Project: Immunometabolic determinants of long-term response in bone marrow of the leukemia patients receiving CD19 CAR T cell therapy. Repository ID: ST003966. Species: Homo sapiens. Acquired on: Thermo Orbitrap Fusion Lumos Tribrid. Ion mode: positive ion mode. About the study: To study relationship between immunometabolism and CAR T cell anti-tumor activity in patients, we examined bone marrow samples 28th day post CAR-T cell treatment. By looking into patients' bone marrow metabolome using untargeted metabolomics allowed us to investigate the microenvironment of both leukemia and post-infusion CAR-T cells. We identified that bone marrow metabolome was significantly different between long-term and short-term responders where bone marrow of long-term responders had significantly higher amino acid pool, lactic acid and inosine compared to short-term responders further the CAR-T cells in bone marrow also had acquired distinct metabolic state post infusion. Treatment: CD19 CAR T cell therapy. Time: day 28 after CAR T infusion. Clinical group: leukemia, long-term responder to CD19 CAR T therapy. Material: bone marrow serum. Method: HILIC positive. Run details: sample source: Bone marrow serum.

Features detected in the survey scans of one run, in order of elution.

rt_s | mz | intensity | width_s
225 | 115.1229 | 1.7e5 | 26
225 | 128.0706 | 2.4e5 | 45
226 | 111.0552 | 6.8e5 | 25
226 | 184.0639 | 2.7e5 | 18
226 | 116.1070 | 1.9e5 | 23
226 | 716.5221 | 4.9e5 | 18
226 | 578.2544 | 4.9e5 | 28
226 | 267.0837 | 2.6e5 | 29
226 | 210.0090 | 2.4e5 | 27
226 | 511.3586 | 2.1e5 | 25
226 | 331.2171 | 1.7e5 | 21
226 | 452.3946 | 1.6e5 | 21
227 | 115.0694 | 1.2e6 | 4
227 | 178.2888 | 8.9e5 | 2
227 | 163.0502 | 2.2e5 | 30
228 | 99.0553 | 6.4e5 | 37
228 | 270.1028 | 4.6e5 | 34
228 | 101.0709 | 3.6e5 | 4
228 | 264.1464 | 3.3e5 | 38
228 | 113.0710 | 2.9e5 | 2
228 | 84.0637 | 1.9e5 | 25
228 | 526.2924 | 2.0e5 | 51
228 | 468.3894 | 1.7e5 | 17
228 | 258.1166 | 1.6e5 | 16
229 | 97.0760 | 7.0e5 | 11
229 | 129.0658 | 8.0e5 | 15
229 | 675.5430 | 2.7e5 | 16
229 | 172.1332 | 2.2e5 | 43
229 | 168.9825 | 1.7e5 | 39
230 | 276.1958 | 2.5e5 | 37
230 | 213.1133 | 1.9e5 | 44
230 | 496.3825 | 1.9e5 | 12
230 | 680.4802 | 1.8e5 | 11
230 | 228.2324 | 1.6e5 | 25
230 | 257.1133 | 1.3e6 | 20
230 | 111.0917 | 3.0e5 | 38
231 | 179.1179 | 2.6e5 | 48
231 | 291.1261 | 1.7e5 | 40
231 | 180.1020 | 1.6e5 | 36
232 | 663.4537 | 5.1e5 | 41
232 | 717.5256 | 2.6e5 | 8
232 | 128.0817 | 2.0e5 | 27
232 | 478.3288 | 2.0e5 | 9
233 | 533.2548 | 8.7e5 | 46
233 | 264.1728 | 2.7e5 | 5
233 | 225.1347 | 1.8e5 | 34
233 | 250.1439 | 1.7e5 | 33
233 | 114.0605 | 5.0e5 | 9
233 | 169.0971 | 2.8e5 | 29
233 | 196.1445 | 2.2e5 | 15
234 | 499.3853 | 3.0e5 | 18
234 | 242.2845 | 1.8e5 | 5
234 | 152.0472 | 2.1e5 | 35
235 | 408.3684 | 1.8e5 | 15
236 | 391.1974 | 1.6e5 | 8
237 | 114.0607 | 1.5e6 | 13
237 | 570.3549 | 2.4e5 | 14
240 | 83.0603 | 1.8e6 | 7
240 | 86.0600 | 1.4e6 | 18
240 | 114.0591 | 7.4e5 | 5
241 | 115.3855 | 1.7e5 | 7
241 | 178.2876 | 8.8e5 | 3
241 | 633.3984 | 2.8e5 | 23
242 | 181.0529 | 4.8e5 | 17
243 | 83.0603 | 1.8e6 | 3
243 | 86.0600 | 1.4e6 | 18
243 | 213.9914 | 6.2e5 | 26
244 | 191.1543 | 2.0e5 | 48
244 | 113.8986 | 4.5e5 | 18
245 | 114.0774 | 9.5e5 | 6
245 | 114.0569 | 8.9e5 | 11
245 | 709.3233 | 2.0e5 | 12
245 | 114.0944 | 1.8e5 | 5
245 | 152.0221 | 2.0e5 | 21
245 | 118.1226 | 2.0e5 | 6
245 | 137.0510 | 1.7e5 | 3
246 | 178.2872 | 9.6e5 | 4
246 | 635.4143 | 2.6e5 | 20
246 | 83.0603 | 1.7e6 | 3
246 | 283.0256 | 4.7e5 | 20
246 | 268.9984 | 1.7e5 | 5
247 | 114.0500 | 3.4e5 | 10
248 | 130.0610 | 2.3e5 | 12
248 | 114.0790 | 7.0e5 | 5
248 | 114.0541 | 4.4e5 | 7
248 | 114.0899 | 4.1e5 | 9
248 | 114.0458 | 3.1e5 | 5
248 | 115.3864 | 2.4e5 | 6
248 | 416.2644 | 2.0e5 | 7
249 | 227.1123 | 2.7e5 | 5
249 | 114.0419 | 1.9e5 | 7
249 | 175.0866 | 1.7e5 | 4
249 | 152.0472 | 1.7e5 | 3
249 | 109.0761 | 1.9e5 | 9
250 | 83.0603 | 1.6e6 | 2
250 | 178.2889 | 1.2e6 | 5
250 | 114.0511 | 3.5e5 | 15
250 | 335.2791 | 2.7e5 | 3
250 | 114.0952 | 1.7e5 | 4
251 | 114.0764 | 1.1e6 | 12
252 | 291.0452 | 4.7e5 | 23
252 | 396.0843 | 3.7e5 | 12
252 | 115.3864 | 2.8e5 | 11
252 | 196.1445 | 1.9e5 | 8
253 | 228.1221 | 1.2e6 | 20
253 | 289.0470 | 9.3e5 | 25
253 | 229.1307 | 2.7e5 | 21
253 | 327.0505 | 8.5e5 | 19
253 | 235.9734 | 6.0e5 | 26
253 | 112.7685 | 2.9e5 | 18
253 | 499.3485 | 2.3e5 | 60
253 | 111.0919 | 2.1e5 | 7
253 | 177.0910 | 1.9e5 | 6
254 | 609.3986 | 6.6e5 | 26
254 | 349.0323 | 2.6e5 | 18
254 | 83.0603 | 1.8e6 | 7
254 | 249.1071 | 5.9e5 | 18
254 | 217.0145 | 3.4e5 | 10
254 | 99.0423 | 1.7e5 | 17
254 | 113.0348 | 1.7e5 | 9
254 | 200.9966 | 1.7e5 | 5
255 | 637.4297 | 2.6e5 | 24
257 | 178.2876 | 1.3e6 | 3
257 | 86.0712 | 6.1e5 | 20
257 | 548.3689 | 1.7e5 | 6
258 | 251.1082 | 4.9e5 | 14
259 | 113.8996 | 4.6e5 | 12
259 | 116.0662 | 3.5e5 | 19
259 | 610.4017 | 2.8e5 | 10
259 | 399.1621 | 2.5e5 | 11
259 | 312.0266 | 2.1e5 | 9
260 | 83.0603 | 1.8e6 | 3
260 | 761.5870 | 1.9e5 | 24
261 | 251.1017 | 1.7e5 | 9
261 | 86.0600 | 9.2e5 | 6
262 | 112.0506 | 6.8e5 | 9
264 | 125.0709 | 1.7e6 | 34
264 | 112.0505 | 9.1e5 | 6
264 | 154.0611 | 8.1e5 | 10
264 | 110.0349 | 5.9e5 | 12
264 | 286.1035 | 5.8e5 | 8
264 | 328.1098 | 2.8e5 | 47
264 | 398.3264 | 2.2e5 | 24
264 | 150.1124 | 2.0e5 | 25
264 | 424.3424 | 1.8e5 | 17
264 | 94.0400 | 1.7e5 | 11
264 | 106.0399 | 1.7e5 | 3
265 | 129.0658 | 1.4e6 | 11
265 | 142.0862 | 6.4e5 | 18
265 | 136.0620 | 1.9e5 | 15
265 | 506.2746 | 1.8e5 | 26
265 | 152.0705 | 1.7e5 | 4
265 | 154.0724 | 2.3e5 | 8
265 | 126.0913 | 1.7e5 | 13
266 | 295.0664 | 3.0e5 | 6
266 | 239.9943 | 1.6e5 | 12
266 | 268.1040 | 3.0e5 | 10
266 | 258.9530 | 2.2e5 | 8
267 | 97.0760 | 8.6e5 | 32
267 | 274.0879 | 3.8e5 | 8
267 | 264.1757 | 3.5e5 | 17
267 | 137.0360 | 3.3e5 | 12
267 | 236.9712 | 1.7e5 | 10
268 | 266.1655 | 7.5e5 | 45
268 | 121.0648 | 4.0e5 | 46
268 | 119.0351 | 3.7e5 | 16
268 | 160.0310 | 2.1e5 | 9
268 | 207.1240 | 2.0e5 | 44
269 | 81.0447 | 8.1e5 | 193
269 | 137.0705 | 4.5e5 | 9
269 | 137.0573 | 2.9e5 | 10
269 | 150.0994 | 1.9e5 | 24
269 | 214.1437 | 1.7e5 | 38
269 | 380.2292 | 1.6e5 | 10
269 | 97.0760 | 8.3e5 | 4
269 | 101.1073 | 3.9e5 | 25
269 | 356.1680 | 3.6e5 | 40
269 | 175.0017 | 2.8e5 | 9
269 | 232.9982 | 2.4e5 | 24
270 | 137.0536 | 1.2e6 | 11
271 | 108.0556 | 1.1e6 | 12
271 | 122.0712 | 7.3e5 | 17
271 | 221.0922 | 6.5e5 | 49
271 | 205.1335 | 2.5e5 | 45
272 | 280.1366 | 5.4e5 | 45
272 | 128.1069 | 4.1e5 | 38
272 | 258.2064 | 3.3e5 | 43
272 | 338.3418 | 1.8e5 | 23
272 | 310.2014 | 1.8e5 | 7
272 | 105.0699 | 1.7e5 | 28
272 | 112.0505 | 7.7e5 | 12
272 | 352.3209 | 4.2e5 | 43
272 | 268.9987 | 4.2e5 | 4
272 | 264.1429 | 3.7e5 | 38
272 | 261.1599 | 3.3e5 | 28
272 | 416.2644 | 2.5e5 | 54
272 | 774.5633 | 2.2e5 | 13
272 | 177.0910 | 2.1e5 | 31
273 | 267.0837 | 1.9e5 | 38
273 | 142.1227 | 1.7e5 | 37
